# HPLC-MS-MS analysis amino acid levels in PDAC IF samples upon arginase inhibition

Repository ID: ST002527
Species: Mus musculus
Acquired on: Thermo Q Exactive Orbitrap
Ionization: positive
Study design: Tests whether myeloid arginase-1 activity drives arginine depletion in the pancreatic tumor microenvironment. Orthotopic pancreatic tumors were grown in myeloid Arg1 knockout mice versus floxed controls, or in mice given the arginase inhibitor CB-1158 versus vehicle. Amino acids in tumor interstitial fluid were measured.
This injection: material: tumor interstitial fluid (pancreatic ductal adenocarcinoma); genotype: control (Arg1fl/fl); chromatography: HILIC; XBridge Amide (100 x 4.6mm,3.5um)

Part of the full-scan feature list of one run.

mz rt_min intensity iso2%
176.066 9.57 3.3e5 -
87.749 9.57 2.8e5 -
146.024 9.57 2.6e5 -
162.050 9.57 2.6e5 -
298.024 9.57 2.2e5 -
108.250 9.57 1.9e5 -
166.017 9.57 1.7e5 -
258.069 9.57 1.2e5 -
62.486 9.57 1.2e5 -
76.479 9.57 1.0e5 -
67.248 9.60 5.6e5 -
463.014 9.60 4.1e5 -
228.983 9.60 3.2e5 -
216.022 9.60 2.1e5 -
64.010 9.60 1.6e5 -
136.048 9.60 1.5e5 -
144.984 9.60 1.2e5 -
105.022 9.62 1.7e5 -
268.974 9.64 4.7e5 -
146.025 9.64 3.4e5 -
268.950 9.64 2.7e5 -
105.046 9.64 2.4e5 -
492.959 9.64 2.0e5 -
269.150 9.64 1.8e5 -
123.003 9.64 1.6e5 -
190.002 9.64 1.4e5 -
105.029 9.67 2.3e5 -
164.948 9.67 2.3e5 -
432.964 9.67 1.9e5 -
380.027 9.67 1.5e5 -
62.982 9.69 5.8e5 -
269.030 9.69 2.2e5 -
147.016 9.69 1.7e5 -
183.083 9.69 1.3e5 -
186.981 9.71 5.6e5 -
410.956 9.71 2.8e5 -
106.039 9.71 2.7e5 -
186.926 9.71 1.9e5 -
178.993 9.71 6.7e4 -
105.001 9.74 3.2e5 -
105.038 9.74 2.0e5 -
245.957 9.74 9.9e4 -
185.808 9.76 3.0e5 -
244.052 9.76 8.8e4 -
62.982 9.78 6.9e5 -
104.980 9.78 4.1e5 -
271.064 9.78 2.9e5 -
266.955 9.78 2.9e5 -
269.026 9.78 2.8e5 -
188.192 9.78 2.8e5 -
105.495 9.78 2.3e5 -
104.492 9.78 2.0e5 -
229.141 9.78 1.7e5 -
104.969 9.78 9.8e4 -
63.998 9.78 9.4e4 -
76.479 9.78 6.2e4 -
104.999 9.81 3.5e5 -
105.000 9.81 2.8e5 -
185.811 9.81 2.6e5 -
186.906 9.81 2.3e5 -
104.956 9.81 2.0e5 -
187.079 9.81 1.8e5 -
268.879 9.81 1.5e5 -
354.083 9.81 1.1e5 -
186.966 9.83 5.6e5 -
187.023 9.83 4.6e5 -
67.248 9.83 4.6e5 -
268.946 9.83 4.5e5 -
269.047 9.83 3.4e5 -
268.851 9.83 1.4e5 -
75.057 9.83 1.3e5 -
247.016 9.83 1.2e5 -
92.110 9.83 1.1e5 -
212.972 9.83 9.7e4 -
186.968 9.85 2.2e5 -
419.991 9.85 2.0e5 -
249.045 9.85 1.3e5 -
388.979 9.85 9.0e4 -
76.479 9.85 8.1e4 -
82.945 9.88 3.1e5 -
144.984 9.88 2.2e5 -
149.018 9.88 2.0e5 -
293.008 9.88 1.2e5 -
246.951 9.90 6.5e5 -
146.025 9.90 2.7e5 -
105.046 9.90 2.2e5 -
78.031 9.90 2.0e5 -
269.120 9.90 1.3e5 -
105.007 9.90 1.1e5 -
96.044 9.90 6.6e4 -
241.031 9.92 1.2e5 -
268.104 9.92 1.0e5 -
326.056 9.92 9.2e4 -
62.486 9.92 8.0e4 -
165.088 9.92 6.9e4 -
426.986 9.92 6.7e4 -
408.959 9.95 7.4e5 -
328.953 9.95 3.0e5 -
351.030 9.95 2.5e5 -
105.022 9.95 1.8e5 -
112.087 9.95 1.1e5 -
64.030 9.95 5.8e4 -
490.962 9.97 5.4e5 -
160.034 9.97 2.1e5 -
104.957 9.97 1.6e5 -
224.951 9.97 1.5e5 -
146.013 9.99 2.9e5 -
376.967 9.99 1.2e5 -
469.328 9.99 8.1e4 -
146.980 9.99 6.8e4 -
86.909 9.99 5.2e4 -
162.951 10.02 6.4e5 -
434.984 10.02 5.5e5 -
410.939 10.02 4.1e5 -
187.010 10.02 3.6e5 -
485.985 10.02 3.4e5 -
306.953 10.02 2.6e5 -
186.962 10.02 2.3e5 -
472.996 10.02 1.8e5 -
268.941 10.02 1.5e5 -
269.150 10.02 1.5e5 -
351.036 10.02 1.3e5 -
344.984 10.02 1.3e5 -
132.987 10.02 6.1e4 -
104.998 10.04 5.7e5 -
187.025 10.04 3.5e5 -
492.941 10.04 2.8e5 -
105.029 10.04 2.0e5 -
105.021 10.04 1.3e5 -
64.022 10.06 1.5e5 -
75.057 10.06 1.3e5 -
278.944 10.06 1.0e5 -
105.015 10.06 1.0e5 -
351.077 10.06 9.6e4 -
187.030 10.06 7.9e4 -
188.193 10.09 2.0e5 -
105.496 10.09 1.8e5 -
266.953 10.09 1.7e5 -
271.066 10.09 1.6e5 -
444.984 10.09 1.0e5 -
104.879 10.09 6.4e4 -
168.064 10.09 5.6e4 -
63.998 10.09 5.5e4 -
393.285 10.11 8.6e4 -
269.043 10.11 7.7e4 -
195.123 10.11 7.4e4 -
89.968 10.11 4.9e4 -
328.935 10.13 5.4e5 -
267.993 10.13 2.2e5 -
268.970 10.13 1.6e5 -
349.996 10.13 1.4e5 -
105.038 10.13 1.3e5 -
227.016 10.13 1.0e5 -
245.957 10.13 1.0e5 -
64.977 10.13 9.5e4 -
243.965 10.13 7.6e4 -
145.998 10.13 6.3e4 -
289.975 10.15 6.6e5 -
371.978 10.15 4.5e5 -
104.008 10.15 1.9e5 -
130.958 10.15 1.3e5 -
146.026 10.15 1.0e5 -
187.063 10.15 7.7e4 -
169.980 10.15 7.2e4 -
174.014 10.15 7.1e4 -
409.962 10.15 7.0e4 -
104.987 10.18 6.1e5 -
104.980 10.18 3.6e5 -
497.967 10.18 1.6e5 -
262.981 10.18 1.5e5 -
268.877 10.18 9.0e4 -
360.946 10.18 7.7e4 -
185.092 10.18 6.9e4 -
187.068 10.18 6.7e4 -
453.981 10.20 3.2e5 -
390.993 10.20 2.5e5 -
178.925 10.20 7.5e4 -
123.971 10.20 6.0e4 -
469.328 10.20 5.4e4 -
246.933 10.23 6.4e5 -
82.945 10.23 3.8e5 -
350.918 10.23 3.2e5 -
144.985 10.23 2.8e5 -
436.962 10.23 1.4e5 -
450.958 10.23 1.2e5 -
309.937 10.23 1.1e5 -
432.920 10.23 1.1e5 -
147.078 10.23 1.0e5 -
107.967 10.23 9.7e4 -
189.970 10.23 8.7e4 -
120.962 10.23 6.6e4 -
376.941 10.25 5.0e5 -
64.018 10.25 2.7e5 -
398.923 10.25 2.0e5 -
458.944 10.25 1.7e5 -
75.057 10.25 1.5e5 -
310.931 10.25 1.3e5 -
480.926 10.25 1.3e5 -
414.954 10.25 1.1e5 -
124.937 10.25 9.8e4 -
455.960 10.25 6.6e4 -
104.008 10.28 2.5e5 -
204.940 10.28 1.1e5 -
250.178 10.28 8.1e4 -
244.959 10.28 7.6e4 -
301.949 10.28 7.4e4 -
414.897 10.28 7.3e4 -
160.958 10.28 5.9e4 -
294.938 10.30 3.4e5 -
332.951 10.30 3.4e5 -
202.943 10.30 3.0e5 -
147.998 10.30 2.7e5 -
167.058 10.30 1.4e5 -
128.949 10.30 1.2e5 -
494.920 10.30 7.6e4 -
412.917 10.30 6.8e4 -
178.993 10.30 6.2e4 -
236.998 10.30 5.8e4 -
438.941 10.30 5.6e4 -
460.924 10.30 5.5e4 -
148.084 10.30 5.4e4 -
210.956 10.32 7.9e5 -
126.102 10.32 5.3e5 -
268.915 10.32 4.5e5 -
316.920 10.32 2.6e5 -
223.946 10.32 2.3e5 -
272.957 10.32 1.8e5 -
474.045 10.32 1.8e5 -
329.967 10.32 1.4e5 -
247.964 10.32 1.2e5 -
375.097 10.32 9.3e4 -
218.917 10.32 8.7e4 -
280.092 10.32 8.5e4 -
151.084 10.32 7.9e4 -
332.894 10.32 7.6e4 -
80.954 10.32 7.4e4 -
268.188 10.32 7.2e4 -
91.058 10.32 6.7e4 -
228.232 10.32 5.7e4 -
291.954 10.32 4.8e4 -
310.040 10.35 7.1e5 -
205.035 10.35 4.0e5 -
168.946 10.35 3.8e5 -
392.043 10.35 3.0e5 -
266.923 10.35 2.8e5 -
183.974 10.35 2.8e5 -
226.930 10.35 2.3e5 -
134.069 10.35 2.2e5 -
222.005 10.35 1.8e5 -
284.889 10.35 1.7e5 -
262.907 10.35 1.6e5 -
226.904 10.35 1.3e5 -
305.949 10.35 1.2e5 -
310.912 10.35 1.2e5 -
296.918 10.35 1.1e5 -
324.907 10.35 1.0e5 -
392.915 10.35 9.9e4 -
378.920 10.35 9.7e4 -
366.891 10.35 7.4e4 -
348.925 10.35 6.8e4 -
404.206 10.35 6.2e4 -
474.917 10.35 5.0e4 -
313.936 10.35 5.0e4 -
408.016 10.35 4.7e4 -
138.116 10.35 4.5e4 -
248.912 10.35 4.2e4 -
142.086 10.35 3.7e4 -
183.113 10.35 3.6e4 -
356.064 10.35 3.5e4 -
234.917 10.37 2.9e5 -
186.912 10.37 2.1e5 -
258.935 10.37 1.3e5 -
265.111 10.37 1.2e5 -
339.037 10.37 8.4e4 -
168.963 10.37 7.9e4 -
204.922 10.37 7.5e4 -
318.899 10.37 7.3e4 -
415.210 10.37 6.4e4 -
120.940 10.37 5.8e4 -
274.936 10.37 5.1e4 -
120.971 10.37 4.1e4 -
112.090 10.40 6.8e4 -
74.060 10.42 8.1e5 -
96.922 10.42 4.2e5 -
180.904 10.42 3.8e5 -
268.029 10.42 1.4e5 -
113.084 10.42 1.3e5 -
98.919 10.42 1.2e5 -
250.891 10.42 1.2e5 -
112.083 10.42 9.2e4 -
270.894 10.42 7.5e4 -
274.910 10.42 6.5e4 -
222.888 10.42 6.2e4 -
244.870 10.42 4.9e4 -
220.896 10.42 4.2e4 -
263.938 10.42 3.7e4 -
142.021 10.42 3.0e4 -
89.069 10.42 2.5e4 -
95.060 10.44 7.2e5 -
288.058 10.44 5.7e5 -
160.901 10.44 4.8e5 -
122.945 10.44 2.1e5 -
184.920 10.44 1.9e5 -
202.886 10.44 9.0e4 -
283.967 10.44 6.9e4 -
162.899 10.44 6.7e4 -
350.032 10.44 6.6e4 -
242.878 10.44 6.5e4 -
243.948 10.44 5.4e4 -
286.868 10.44 4.7e4 -
206.063 10.44 4.3e4 -
288.930 10.44 4.3e4 -
380.899 10.44 4.0e4 -
260.844 10.44 3.7e4 -
300.862 10.44 3.6e4 -
123.941 10.44 3.1e4 -
266.865 10.44 2.8e4 -
326.013 10.47 1.9e5 -
276.155 10.47 9.1e4 -
285.995 10.47 7.4e4 -
153.063 10.47 7.1e4 -
184.180 10.47 3.4e4 -
283.018 10.47 2.6e4 -
201.964 10.49 3.5e5 -
369.055 10.49 5.5e4 -
262.139 10.49 4.6e4 -
305.027 10.49 4.3e4 -
187.155 10.49 4.1e4 -
240.925 10.49 3.4e4 -
153.102 10.49 2.6e4 -
158.922 10.52 3.2e5 -
347.995 10.52 4.7e4 -
182.902 10.52 2.8e4 -
261.131 10.54 6.4e4 -
142.122 10.54 3.1e4 -
418.242 10.54 2.6e4 -
132.121 10.54 2.4e4 -
130.105 10.57 4.3e4 -
180.978 10.57 3.9e4 -
198.052 10.57 2.8e4 -
244.011 10.59 3.3e5 9
217.104 10.59 9.3e4 -
200.894 10.59 4.6e4 -
284.003 10.59 4.3e4 -
238.862 10.59 3.7e4 -
278.880 10.59 3.7e4 -
144.030 10.59 3.3e4 -
218.860 10.59 3.2e4 -
136.914 10.59 3.1e4 -
120.056 10.59 2.9e4 -
96.056 10.59 2.8e4 -
123.055 10.62 7.3e5 -
304.032 10.62 1.4e5 -
148.060 10.62 8.2e4 -
266.011 10.62 4.8e4 -
142.032 10.62 3.3e4 -
142.022 10.62 2.6e4 -
376.993 10.64 2.4e4 -
283.045 10.67 3.9e4 -
243.099 10.67 2.7e4 -
264.014 10.69 1.2e5 -
145.097 10.69 6.2e4 -
206.045 10.69 3.8e4 -
184.087 10.69 3.2e4 -
156.077 10.72 1.6e5 -
347.073 10.72 9.8e4 -
259.985 10.72 4.7e4 -
278.955 10.72 4.2e4 -
239.920 10.72 3.4e4 -
179.982 10.74 2.2e5 -
325.092 10.74 8.4e4 -
176.139 10.74 3.0e4 -
96.928 10.74 2.9e4 -
137.107 10.74 2.5e4 -
301.969 10.77 4.4e4 -
484.275 10.77 3.2e4 -
224.027 10.80 1.2e5 -
258.662 10.80 2.5e4 -
165.088 10.82 1.8e5 -
434.891 10.82 9.3e4 -
242.642 10.82 7.1e4 -
389.120 10.82 5.4e4 -
417.864 10.82 3.5e4 -
439.846 10.82 3.2e4 -
184.064 10.85 1.6e5 -
184.062 10.85 6.6e4 -
184.058 10.85 3.8e4 -
160.133 10.90 1.5e5 -
185.071 10.90 7.4e4 -
341.987 10.90 5.9e4 -
184.045 10.90 4.5e4 -
367.138 10.92 1.3e5 -
162.112 10.92 1.2e5 -
242.126 10.92 7.3e4 -
279.987 10.92 7.2e4 -
348.069 10.92 6.8e4 -
125.000 10.92 4.8e4 -
217.938 10.92 4.6e4 -
351.108 10.92 4.0e4 -
318.059 10.92 3.0e4 -
